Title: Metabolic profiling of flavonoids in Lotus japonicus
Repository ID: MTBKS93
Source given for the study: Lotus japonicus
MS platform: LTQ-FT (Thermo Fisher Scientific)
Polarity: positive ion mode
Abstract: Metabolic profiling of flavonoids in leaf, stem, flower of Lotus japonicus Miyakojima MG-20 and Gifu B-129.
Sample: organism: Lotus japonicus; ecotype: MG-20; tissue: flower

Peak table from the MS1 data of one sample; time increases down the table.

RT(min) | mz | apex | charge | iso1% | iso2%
52.44 | 540.9457 | 4.2e4 | - | - | -
52.48 | 480.9808 | 9.3e4 | - | - | -
52.50 | 1163.6191 | 8.7e4 | - | - | -
52.51 | 550.8472 | 1.9e4 | - | - | -
52.52 | 405.2075 | 2.1e4 | 2 | 32 | -
52.53 | 818.9622 | 4.1e4 | - | - | -
52.54 | 478.9867 | 6.8e4 | - | - | -
52.54 | 814.9653 | 2.8e4 | - | - | -
52.65 | 309.9986 | 6.5e4 | - | - | -
52.65 | 816.9593 | 2.3e4 | - | - | -
52.66 | 405.4580 | 1.6e4 | - | - | -
52.72 | 309.9979 | 7.5e4 | - | - | -
52.72 | 610.2718 | 7.3e4 | - | - | -
52.72 | 482.9805 | 6.5e4 | - | - | -
52.77 | 405.2073 | 2.0e4 | - | - | -
52.86 | 480.9846 | 1.0e5 | - | - | -
52.89 | 812.9595 | 2.4e4 | - | - | -
52.90 | 309.9967 | 6.2e4 | - | - | -
52.95 | 480.9860 | 1.1e5 | - | - | -
52.99 | 818.9803 | 1.1e5 | - | - | -
52.99 | 817.9865 | 7.3e4 | - | - | -
52.99 | 478.9856 | 6.4e4 | - | - | -
52.99 | 551.3518 | 5.5e4 | - | - | -
52.99 | 405.2074 | 4.4e4 | - | - | -
52.99 | 482.9805 | 4.0e4 | - | - | -
52.99 | 550.8479 | 3.9e4 | - | - | -
52.99 | 308.0002 | 3.9e4 | - | - | -
52.99 | 309.9974 | 3.8e4 | - | - | -
52.99 | 376.0378 | 2.2e4 | - | - | -
52.99 | 405.2030 | 1.9e4 | - | - | -
53.00 | 540.9418 | 3.6e4 | - | - | -
53.12 | 551.3511 | 3.6e4 | - | - | -
53.12 | 550.8481 | 2.0e4 | 1 | 36 | -
53.12 | 1102.6557 | 1.7e4 | - | - | -
53.16 | 816.9571 | 8.4e4 | - | - | -
53.18 | 405.2072 | 2.2e4 | - | - | -
53.19 | 1123.6475 | 2.6e4 | - | - | -
53.19 | 842.8701 | 2.2e4 | - | - | -
53.21 | 405.4581 | 1.8e4 | - | - | -
53.22 | 814.9647 | 5.1e4 | - | - | -
